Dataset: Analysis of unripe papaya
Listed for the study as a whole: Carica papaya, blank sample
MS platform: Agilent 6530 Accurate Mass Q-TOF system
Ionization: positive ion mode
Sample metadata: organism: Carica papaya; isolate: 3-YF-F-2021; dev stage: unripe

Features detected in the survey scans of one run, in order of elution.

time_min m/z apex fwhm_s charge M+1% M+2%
33.27 765.354 2.2e3 5 1 37 -
33.27 392.180 2.1e3 5 - - -
33.27 244.188 1.2e3 10 - - -
33.27 59.057 2.0e3 9 - - -
33.29 644.488 2.4e3 7 - - -
33.29 427.309 1.3e3 20 2 49 -
33.29 765.857 1.6e3 5 - - -
33.32 240.129 1.3e3 2 - - -
33.32 449.329 1.3e3 9 - - -
33.32 441.300 1.3e3 2 - - -
33.33 340.390 1.9e3 23 - - -
33.34 144.981 1.2e3 18 - - -
33.38 270.168 1.7e3 7 - - -
33.38 240.130 1.3e3 5 - - -
33.41 59.055 1.5e3 2 - - -
33.42 600.463 3.0e3 7 1 41 -
33.44 172.098 1.9e3 3 - - -
33.44 313.363 1.6e3 9 - - -
33.44 112.085 1.3e3 20 - - -
33.45 205.138 1.1e3 1 - - -
33.46 300.990 3.4e3 7 1 21 16
33.48 242.245 2.0e3 7 - - -
33.48 207.162 1.2e3 11 - - -
33.51 240.132 1.4e3 2 - - -
33.52 59.056 1.8e3 5 - - -
33.52 424.359 1.5e3 11 - - -
33.52 193.143 1.2e3 8 - - -
33.52 438.345 1.2e3 5 - - -
33.53 400.165 1.6e3 6 - - -
33.53 427.308 1.2e3 5 - - -
33.54 240.128 1.5e3 6 - - -
33.54 280.161 1.4e3 10 - - -
33.55 405.299 1.2e3 2 - - -
33.55 164.077 1.1e3 1 - - -
33.56 344.308 1.4e3 3 - - -
33.56 808.872 1.3e3 5 - - -
33.57 240.132 1.2e3 2 - - -
33.57 199.167 1.1e3 4 - - -
33.57 254.245 2.9e3 7 - - -
33.57 808.372 1.6e3 5 - - -
33.57 344.314 1.3e3 3 - - -
33.58 270.168 1.5e3 13 - - -
33.60 394.319 1.2e3 8 - - -
33.61 380.331 2.1e3 10 - - -
33.61 344.309 1.4e3 4 - - -
33.61 103.955 1.3e3 29 - - -
33.62 403.230 1.2e3 14 - - -
33.62 284.328 1.2e3 8 - - -
33.63 172.097 2.1e3 4 - - -
33.63 230.246 1.3e3 5 - - -
33.64 464.356 1.7e3 5 - - -
33.64 450.353 1.7e3 43 - - -
33.66 336.308 2.8e3 9 - - -
33.66 340.391 1.8e3 4 - - -
33.67 513.414 1.9e3 6 - - -
33.67 405.297 1.4e3 12 - - -
33.68 151.096 1.5e3 7 - - -
33.71 337.214 3.5e3 6 - - -
33.71 418.293 1.4e3 5 - - -
33.72 441.310 1.2e3 7 - - -
33.73 163.037 1.4e3 3 - - -
33.73 230.245 1.4e3 14 - - -
33.73 313.362 1.2e3 30 - - -
33.74 628.371 1.3e3 10 - - -
33.75 158.080 1.2e3 20 - - -
33.75 293.173 2.7e3 6 - - -
33.75 449.328 1.2e3 18 - - -
33.76 107.070 2.4e3 10 - - -
33.76 130.050 1.8e3 13 - - -
33.78 130.053 1.4e3 2 - - -
33.78 405.301 1.2e3 2 - - -
33.78 270.172 1.2e3 1 - - -
33.79 228.195 2.7e3 41 - - -
33.80 244.188 1.4e3 8 - - -
33.81 628.372 1.3e3 12 - - -
33.81 240.130 1.3e3 6 - - -
33.81 205.138 1.2e3 9 - - -
33.81 284.328 1.3e3 14 - - -
33.82 207.159 1.3e3 7 - - -
33.82 851.386 1.2e3 5 2 73 -
33.83 280.161 1.3e3 14 - - -
33.83 193.143 1.4e3 15 - - -
33.83 270.168 1.3e3 14 - - -
33.83 449.329 1.2e3 4 - - -
33.85 117.094 1.3e3 3 - - -
33.86 207.159 1.4e3 19 - - -
33.86 122.095 1.2e3 32 - - -
33.87 205.140 1.2e3 6 - - -
33.88 448.295 1.7e3 2 - - -
33.88 447.269 1.4e3 3 - - -
33.89 273.096 1.8e3 6 - - -
33.89 158.151 1.2e3 11 - - -
33.89 193.144 1.2e3 7 - - -
33.89 336.309 1.2e3 3 - - -
33.90 157.013 1.5e3 2 - - -
33.90 529.299 1.2e3 3 1 33 -
33.90 139.001 2.2e3 5 - - -
33.90 448.289 2.9e3 5 - - -
33.90 447.265 1.7e3 3 - - -
33.90 827.432 1.2e3 4 1 53 -
33.91 185.082 2.1e3 5 - - -
33.91 259.152 1.6e3 6 - - -
33.91 361.219 3.4e3 6 - - -
33.91 129.017 2.6e3 4 - - -
33.91 405.288 1.9e3 2 - - -
33.91 441.298 1.5e3 4 - - -
33.91 436.275 1.3e3 4 - - -
33.91 484.379 1.2e3 12 - - -
33.92 449.318 1.4e3 5 - - -
33.93 427.307 1.7e3 10 - - -
33.93 427.367 1.1e3 2 - - -
33.94 117.090 1.5e3 40 - - -
33.94 228.194 2.3e3 5 - - -
33.95 452.321 1.8e3 19 - - -
33.95 130.050 1.5e3 20 - - -
33.95 449.326 1.3e3 2 - - -
33.97 290.240 2.2e3 5 - - -
33.97 320.278 1.8e3 2 - - -
33.97 307.266 1.2e3 2 - - -
33.98 307.263 1.4e3 6 - - -
34.00 172.096 2.0e3 12 - - -
34.00 628.376 1.3e3 2 - - -
34.00 280.162 1.1e3 6 - - -
34.01 449.327 1.2e3 3 2 51 -
34.01 350.320 1.9e3 3 - - -
34.02 112.086 1.5e3 24 - - -
34.03 264.193 1.6e3 4 - - -
34.03 441.302 1.3e3 4 - - -
34.05 350.323 2.0e3 5 - - -
34.05 329.155 1.7e3 4 - - -
34.07 69.070 1.4e3 6 - - -
34.07 306.273 1.3e3 1 - - -
34.09 193.142 1.2e3 18 - - -
34.10 293.283 1.3e3 4 - - -
34.11 230.245 1.4e3 11 - - -
34.11 300.287 1.2e3 6 - - -
34.12 297.237 1.4e3 8 - - -
34.12 358.292 1.7e3 18 - - -
34.13 434.273 1.5e3 11 - - -
34.14 306.284 1.3e3 4 - - -
34.15 117.091 1.2e3 10 - - -
34.15 452.326 1.6e3 3 - - -
34.16 289.239 1.6e3 4 - - -
34.16 226.178 1.3e3 18 - - -
34.17 628.374 1.2e3 1 - - -
34.17 207.159 1.3e3 3 - - -
34.18 405.296 1.9e3 14 - - -
34.19 172.097 2.2e3 19 - - -
34.19 452.319 1.7e3 5 - - -
34.19 449.329 1.3e3 4 - - -
34.21 158.080 1.2e3 6 - - -
34.22 425.212 1.2e3 6 - - -
34.22 226.180 1.2e3 4 - - -
34.22 424.361 1.2e3 2 - - -
34.25 427.370 1.2e3 11 - - -
34.25 155.146 1.2e3 4 - - -
34.25 115.078 1.2e3 4 - - -
34.26 452.322 2.0e3 9 - - -
34.26 508.257 1.1e3 6 - - -
34.27 228.197 2.3e3 3 - - -
34.28 441.304 1.4e3 2 - - -
34.28 584.476 1.3e3 3 1 60 -
34.28 520.266 3.6e3 5 1 35 -
34.28 369.166 2.0e3 4 - - -
34.28 491.229 2.0e3 6 - - -
34.29 424.359 1.2e3 3 - - -
34.29 405.299 1.7e3 3 - - -
34.29 589.287 1.2e3 4 - - -
34.29 207.159 1.3e3 5 - - -
34.30 584.482 1.9e3 7 - - -
34.30 240.130 1.3e3 6 - - -
34.30 158.083 1.2e3 4 - - -
34.31 369.424 1.5e3 15 - - -
34.32 449.328 1.2e3 3 - - -
34.32 226.178 1.2e3 10 - - -
34.32 427.306 2.1e3 6 - - -
34.32 244.190 1.3e3 17 - - -
34.32 158.152 1.2e3 14 - - -
34.33 336.312 1.4e3 2 - - -
34.33 658.501 1.2e3 11 - - -
34.34 193.145 1.2e3 3 - - -
34.35 280.261 3.3e3 8 - - -
34.35 405.301 1.7e3 7 - - -
34.36 422.336 1.1e3 6 - - -
34.37 427.366 1.2e3 2 - - -
34.38 172.097 2.1e3 2 - - -
34.38 284.327 1.2e3 7 - - -
34.38 287.220 1.2e3 6 - - -
34.39 207.159 1.2e3 4 - - -
34.41 449.331 1.1e3 4 - - -
34.41 544.452 1.6e3 53 1 43 -
34.41 115.078 1.4e3 5 - - -
34.41 304.246 1.3e3 6 - - -
34.41 440.351 1.2e3 8 - - -
34.42 172.098 2.2e3 4 - - -
34.43 205.085 1.7e3 13 - - -
34.43 284.329 1.4e3 4 - - -
34.44 452.320 1.8e3 5 - - -
34.44 193.142 1.1e3 11 - - -
34.45 369.425 1.6e3 8 - - -
34.45 240.131 1.2e3 3 - - -
34.46 270.169 1.1e3 8 - - -
34.47 223.064 1.4e3 2 - - -
34.48 240.131 1.2e3 2 - - -
34.48 464.127 2.0e3 5 - - -
34.48 297.079 1.8e3 6 1 32 -
34.48 427.309 1.2e3 5 - - -
34.48 494.168 1.2e3 5 - - -
34.49 424.356 1.3e3 9 - - -
34.49 205.084 1.8e3 17 - - -
34.49 465.126 1.2e3 5 - - -
34.50 441.296 2.1e3 7 - - -
34.50 223.063 1.5e3 2 - - -
34.51 371.099 2.1e3 5 - - -
34.51 427.373 1.5e3 3 - - -
34.53 127.072 1.8e3 13 - - -
34.53 117.092 1.3e3 32 - - -
34.53 172.097 2.8e3 9 - - -
34.53 392.285 1.6e3 44 - - -
34.53 405.298 1.4e3 6 - - -
34.54 775.594 1.3e3 4 1 56 -
34.55 372.314 1.4e3 5 - - -
34.55 275.251 1.3e3 2 - - -
34.55 372.307 1.5e3 4 - - -
34.56 544.452 1.8e3 11 - - -
34.56 355.283 1.6e3 5 1 27 -
34.56 279.225 1.4e3 3 - - -
34.56 570.453 1.2e3 6 - - -
34.56 629.374 1.2e3 16 - - -
34.57 228.195 3.1e3 18 - - -
34.57 663.449 1.8e3 63 1 58 -
34.57 440.355 1.1e3 3 - - -
34.57 230.245 1.4e3 23 - - -
34.58 269.261 1.5e3 3 - - -
34.58 244.189 1.4e3 23 - - -
34.58 350.321 1.2e3 11 - - -
34.58 380.330 1.2e3 5 - - -
34.60 130.050 1.9e3 18 - - -
34.60 193.143 1.2e3 7 - - -
34.60 570.457 1.2e3 2 - - -
34.61 449.329 1.3e3 9 - - -
34.61 158.153 1.1e3 2 - - -
34.61 427.372 1.7e3 9 - - -
34.61 164.077 1.2e3 10 - - -
34.62 452.325 1.9e3 12 - - -
34.62 199.168 1.3e3 3 - - -
34.62 182.187 1.3e3 10 - - -
34.63 405.302 1.6e3 2 - - -
34.63 179.068 1.2e3 4 - - -
34.64 342.398 2.2e3 7 - - -
34.64 570.452 1.3e3 9 - - -
34.64 155.147 1.2e3 18 - - -
34.64 382.439 1.2e3 4 - - -
34.65 158.081 1.2e3 36 - - -
34.66 452.334 1.6e3 3 - - -
34.66 396.330 1.4e3 20 - - -
34.68 353.318 1.3e3 4 - - -
34.69 112.086 1.8e3 48 - - -
34.70 304.294 1.3e3 9 - - -
34.71 419.468 1.2e3 3 - - -
34.71 526.427 1.7e3 11 - - -
34.71 410.368 1.3e3 9 - - -
34.72 441.300 2.0e3 14 - - -
34.73 404.161 1.2e3 5 - - -
34.74 449.332 1.2e3 10 2 48 -
34.74 452.336 1.6e3 1 - - -
34.76 261.108 2.7e3 16 - - -
34.77 366.405 1.2e3 4 - - -
34.79 336.298 2.1e3 6 - - -
34.79 477.368 1.3e3 2 - - -
34.80 326.304 1.5e3 5 - - -
34.81 471.339 1.3e3 2 - - -
34.82 251.044 1.3e3 3 - - -
34.82 178.126 1.2e3 6 - - -
34.83 207.161 1.2e3 6 - - -
34.83 663.455 1.1e3 2 - - -
34.83 281.152 1.2e3 4 - - -
34.84 172.096 2.5e3 12 - - -
34.84 137.059 2.2e3 6 - - -
34.84 419.474 1.8e3 2 - - -
34.84 193.134 1.6e3 4 - - -
34.84 449.331 1.3e3 4 - - -
34.84 304.292 1.2e3 2 - - -
34.85 405.297 2.3e3 31 - - -
34.85 457.277 1.2e3 4 - - -
34.85 452.326 1.9e3 11 - - -
34.85 193.130 1.8e3 2 - - -
34.85 245.116 1.5e3 4 - - -
34.85 380.331 1.2e3 4 - - -
34.86 228.194 2.9e3 44 - - -
34.86 482.400 2.2e3 12 - - -
34.86 488.390 1.5e3 37 1 45 -
34.86 240.130 1.2e3 8 - - -
34.86 427.372 1.5e3 2 - - -
34.86 440.356 1.3e3 23 - - -
34.86 199.167 1.2e3 24 - - -
34.86 399.233 1.2e3 5 - - -
34.87 130.158 2.0e3 26 - - -
34.87 343.208 2.5e3 5 - - -
34.87 427.307 1.6e3 4 - - -
34.88 283.169 1.4e3 6 - - -
34.88 130.049 1.8e3 31 - - -
34.89 205.084 1.5e3 27 - - -
34.89 117.090 1.2e3 15 - - -
34.89 155.150 1.2e3 1 - - -
34.90 284.328 1.3e3 4 - - -
34.90 629.372 1.3e3 11 - - -
34.90 448.356 1.3e3 6 - - -
34.90 422.322 1.2e3 7 - - -
34.91 352.314 1.5e3 17 - - -
34.91 449.337 1.3e3 5 - - -
34.92 629.378 1.2e3 8 - - -
34.92 172.099 2.1e3 3 - - -
34.92 453.319 1.7e3 10 - - -
34.93 484.383 1.2e3 25 - - -
34.93 403.229 1.8e3 9 - - -
34.93 451.356 1.2e3 11 - - -
34.94 424.361 1.1e3 3 - - -
34.95 457.269 1.5e3 8 1 34 -
34.95 663.450 1.2e3 10 - - -
34.95 172.096 2.6e3 4 - - -
34.95 419.470 1.9e3 5 - - -
34.95 427.375 1.5e3 2 - - -
34.95 336.308 1.5e3 9 - - -
34.95 360.057 1.4e3 6 - - -
34.96 438.375 3.0e3 15 - - -
34.96 452.328 1.9e3 4 - - -
34.97 122.095 1.3e3 50 - - -
34.98 117.089 1.2e3 2 - - -
34.99 230.246 1.5e3 24 - - -
34.99 427.365 1.7e3 1 - - -
35.00 193.142 1.4e3 10 - - -
35.00 240.134 1.2e3 5 - - -
35.01 452.321 1.7e3 4 - - -
35.01 172.097 2.3e3 11 - - -
35.02 450.354 3.3e3 42 - - -
35.03 427.369 1.8e3 7 - - -
35.03 457.268 1.4e3 7 - - -
35.06 629.373 1.3e3 5 - - -
35.07 441.300 2.8e3 25 - - -
35.08 333.298 1.9e3 9 1 27 -
35.08 427.308 1.3e3 5 - - -
35.08 452.325 1.5e3 4 - - -
35.08 366.405 1.4e3 12 - - -
35.08 449.333 1.3e3 6 2 41 -
35.09 107.070 3.1e3 12 - - -
35.09 403.230 2.1e3 12 - - -
35.09 151.095 1.5e3 16 - - -
35.10 369.424 2.3e3 32 - - -
35.10 193.141 1.3e3 4 - - -
35.10 289.270 1.9e3 9 - - -
35.10 333.297 1.4e3 6 - - -
35.11 405.299 1.4e3 3 - - -
35.11 306.296 1.7e3 12 - - -
35.12 366.408 1.3e3 4 - - -
35.12 663.450 1.3e3 21 1 43 -
35.12 405.295 1.5e3 6 - - -
35.12 388.390 1.2e3 11 - - -
35.13 117.091 1.2e3 13 - - -
35.14 289.271 1.8e3 7 - - -
35.15 275.163 1.2e3 16 - - -
35.16 193.145 1.3e3 7 - - -
35.17 261.108 2.4e3 23 - - -
35.17 440.359 1.2e3 2 - - -
35.17 441.295 2.5e3 4 1 33 -
35.17 244.189 1.3e3 13 - - -
35.17 122.095 1.2e3 12 - - -
35.18 457.270 1.6e3 6 - - -
35.18 477.364 2.2e3 27 - - -
35.19 230.245 1.4e3 6 - - -
35.19 304.295 1.1e3 6 - - -
35.20 226.178 1.5e3 10 - - -
35.20 352.311 1.1e3 4 - - -
35.20 488.390 1.8e3 18 - - -
35.21 427.308 1.4e3 13 - - -
35.21 127.146 1.2e3 20 - - -
35.21 205.087 1.1e3 2 - - -
35.22 257.264 2.0e3 5 - - -
35.22 366.407 1.8e3 12 - - -
35.23 441.300 2.7e3 4 1 25 -
35.24 403.230 1.9e3 5 1 28 -
35.24 405.298 1.8e3 6 - - -
35.24 451.356 1.2e3 19 - - -
35.25 261.106 2.3e3 2 - - -
35.27 354.406 1.1e3 7 - - -
35.27 452.329 1.4e3 3 - - -
35.27 484.382 1.2e3 26 - - -
35.29 458.289 1.4e3 3 - - -
35.30 449.333 1.2e3 5 - - -
35.30 101.070 1.8e3 6 - - -
35.30 155.149 1.2e3 13 - - -
35.31 499.305 1.5e3 2 - - -
35.31 130.051 1.4e3 3 - - -
35.31 442.272 2.7e3 8 - - -
35.31 401.237 1.9e3 6 - - -
35.31 499.297 1.4e3 7 - - -
35.32 59.060 3.4e3 8 - - -
35.32 296.126 2.7e3 5 - - -
35.32 817.434 1.3e3 4 1 61 -
35.32 405.292 1.2e3 3 - - -
